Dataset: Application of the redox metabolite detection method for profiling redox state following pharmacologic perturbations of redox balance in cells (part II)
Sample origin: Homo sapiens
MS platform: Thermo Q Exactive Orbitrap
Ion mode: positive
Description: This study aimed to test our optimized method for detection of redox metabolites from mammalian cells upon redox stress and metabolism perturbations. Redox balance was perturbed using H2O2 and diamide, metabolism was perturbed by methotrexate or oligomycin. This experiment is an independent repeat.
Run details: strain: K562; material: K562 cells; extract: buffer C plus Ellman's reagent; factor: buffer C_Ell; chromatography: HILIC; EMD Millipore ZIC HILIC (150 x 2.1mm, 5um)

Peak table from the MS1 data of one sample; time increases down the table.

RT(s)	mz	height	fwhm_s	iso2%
712	612.070	7.3e4	11	-
714	284.196	6.8e5	107	-
714	277.102	5.0e5	15	-
714	262.050	2.4e5	31	-
714	154.044	2.3e5	248	-
714	163.133	1.7e5	235	-
714	257.153	1.1e5	70	-
714	712.008	9.5e4	15	-
714	125.090	8.1e4	124	-
714	766.698	7.2e4	9	-
714	298.187	5.7e4	20	-
714	384.402	5.4e4	39	-
714	409.183	5.3e4	33	-
716	604.922	3.3e5	17	18
716	620.898	1.6e5	20	-
716	626.902	1.4e5	20	-
716	702.897	1.1e5	13	-
716	642.879	9.8e4	11	-
716	358.233	8.7e4	72	-
716	445.035	8.0e4	35	-
716	724.877	7.8e4	13	-
716	499.002	7.7e4	17	-
716	322.076	6.4e4	9	-
716	718.874	6.3e4	11	-
716	253.102	6.2e4	17	-
716	664.460	5.7e4	11	-
716	141.091	5.7e4	37	-
716	167.107	5.2e4	94	-
716	310.310	4.9e4	9	-
718	506.944	1.1e6	17	19
718	547.971	5.3e5	17	20
718	563.948	3.2e5	17	-
718	524.955	2.4e5	17	20
718	522.921	1.9e5	15	-
718	968.943	1.7e5	13	-
718	212.087	1.4e5	11	-
718	540.933	1.0e5	15	-
718	97.029	9.6e4	20	-
718	97.027	7.6e4	20	-
718	528.923	6.8e4	15	-
718	544.904	6.8e4	13	-
718	150.112	6.7e4	68	-
718	830.589	5.6e4	9	-
718	177.113	5.1e4	76	-
720	245.076	5.8e5	15	-
720	523.971	3.3e5	20	-
720	990.917	1.1e5	13	-
720	828.590	1.1e5	13	-
720	712.150	8.6e4	9	-
720	271.053	5.4e4	11	-
723	249.071	7.9e5	13	-
723	194.084	4.3e5	159	-
723	528.942	3.7e5	22	-
723	422.035	1.5e5	20	-
723	710.649	1.1e5	20	-
723	421.335	1.0e5	192	-
723	712.079	8.1e4	13	-
723	466.013	7.7e4	33	-
723	426.991	6.9e4	17	-
723	740.848	6.7e4	17	-
723	244.118	5.1e4	15	-
723	719.914	4.9e4	11	-
725	506.958	1.2e6	20	-
725	444.031	5.9e5	39	-
725	322.089	2.0e5	15	-
725	299.013	1.8e5	20	-
725	212.043	1.6e5	17	-
725	405.009	1.6e5	24	-
725	288.084	1.3e5	20	-
725	140.995	1.1e5	11	-
725	530.033	9.8e4	20	-
725	648.889	8.9e4	13	-
725	215.094	6.8e4	31	-
725	133.061	6.0e4	37	-
725	155.106	5.4e4	137	-
725	225.071	5.3e4	17	-
725	325.043	5.3e4	13	-
725	185.070	5.1e4	22	-
725	287.221	4.9e4	20	-
727	259.021	7.7e5	17	-
727	310.008	7.0e5	9	-
727	142.938	3.7e5	15	-
727	292.981	3.5e5	11	-
727	621.938	3.2e5	13	-
727	243.026	3.1e5	15	-
727	277.031	2.4e5	15	-
727	338.039	2.3e5	9	-
727	137.983	2.1e5	11	-
727	225.016	2.0e5	11	-
727	176.994	1.6e5	9	-
727	314.963	1.5e5	11	-
727	262.887	1.5e5	15	-
727	637.915	1.1e5	9	-
727	241.154	1.1e5	159	-
727	109.028	1.1e5	13	-
727	190.034	8.9e4	13	-
727	257.932	8.8e4	9	-
727	218.974	8.3e4	17	-
727	304.248	7.8e4	220	-
727	417.969	7.7e4	17	-
727	292.941	6.4e4	11	-
727	141.018	5.5e4	39	-
727	194.066	5.2e4	9	-
727	150.027	5.2e4	107	-
727	260.000	4.8e4	11	-
729	386.060	5.7e5	13	-
729	127.039	2.4e5	17	-
729	264.071	2.1e5	15	-
729	152.056	1.8e5	13	-
729	368.050	1.8e5	9	-
729	340.019	1.6e5	17	-
729	723.928	1.3e5	15	-
729	400.969	1.2e5	15	-
729	244.190	1.1e5	233	-
729	207.005	1.0e5	15	-
729	174.992	6.0e4	76	-
729	304.981	5.9e4	9	-
731	193.034	3.3e5	11	-
731	824.970	2.3e5	15	-
731	139.002	2.1e5	13	-
731	175.023	2.0e5	13	-
731	147.029	1.8e5	13	-
731	129.018	1.4e5	13	-
731	378.959	1.2e5	13	-
731	868.930	6.8e4	17	-
731	172.097	5.9e4	83	-
731	444.066	5.7e4	9	-
731	111.008	5.5e4	9	-
731	384.076	5.1e4	9	-
733	238.092	4.0e5	15	-
733	482.934	3.0e5	15	-
733	702.980	2.1e5	15	-
733	846.949	2.0e5	17	-
733	680.998	2.0e5	15	-
733	256.030	1.9e5	24	-
733	212.087	1.2e5	11	-
733	364.202	1.1e5	17	-
733	320.060	9.4e4	11	-
733	172.152	8.1e4	181	-
733	706.369	7.1e4	17	-
733	724.072	6.7e4	17	-
733	309.128	5.7e4	13	-
733	139.112	5.6e4	48	-
733	705.937	5.4e4	15	-
733	230.990	5.1e4	13	-
736	709.934	9.1e5	46	-
736	710.363	4.9e5	48	-
736	621.193	4.4e5	50	-
736	710.506	2.6e5	41	-
736	279.158	1.8e5	536	-
736	845.965	1.5e5	13	-
736	297.056	1.3e5	22	-
736	724.962	1.1e5	17	-
736	625.922	8.7e4	15	-
736	993.503	7.9e4	9	-
736	340.062	7.5e4	15	-
736	112.050	7.2e4	11	-
736	213.094	6.9e4	26	-
736	172.133	6.8e4	81	-
736	123.117	5.5e4	24	-
736	365.206	5.1e4	72	-
736	300.201	5.1e4	30	-
738	710.077	9.4e5	52	-
738	709.790	8.4e5	37	-
738	710.220	6.8e5	50	-
738	621.443	5.8e5	46	-
738	621.318	5.6e5	48	-
738	621.568	4.2e5	41	-
738	505.974	3.5e5	20	-
738	709.647	3.1e5	33	-
738	621.819	1.6e5	39	-
738	823.986	1.6e5	13	-
738	507.961	1.1e5	37	-
738	867.948	7.0e4	11	-
738	546.987	6.8e4	13	-
738	257.153	6.4e4	24	-
738	697.987	6.4e4	11	-
738	447.346	5.1e4	15	-
738	538.163	4.9e4	50	-
738	159.149	4.8e4	33	-
740	505.960	5.2e5	22	-
740	606.084	4.3e5	15	-
740	521.938	1.3e5	26	-
740	603.938	8.4e4	26	-
740	628.065	8.3e4	13	-
740	527.956	8.1e4	33	-
742	404.025	9.1e4	26	-
742	261.242	5.4e4	24	-
742	527.941	5.3e4	20	-
742	198.128	5.1e4	30	-
744	621.067	2.1e5	44	-
744	353.003	2.0e5	33	-
744	205.086	1.0e5	187	-
744	287.221	4.9e4	22	-
747	616.081	1.3e5	17	-
747	157.170	5.2e4	52	-
749	369.249	1.1e6	22	-
749	306.093	2.6e5	15	-
749	191.139	2.2e5	17	-
749	495.075	2.0e5	17	-
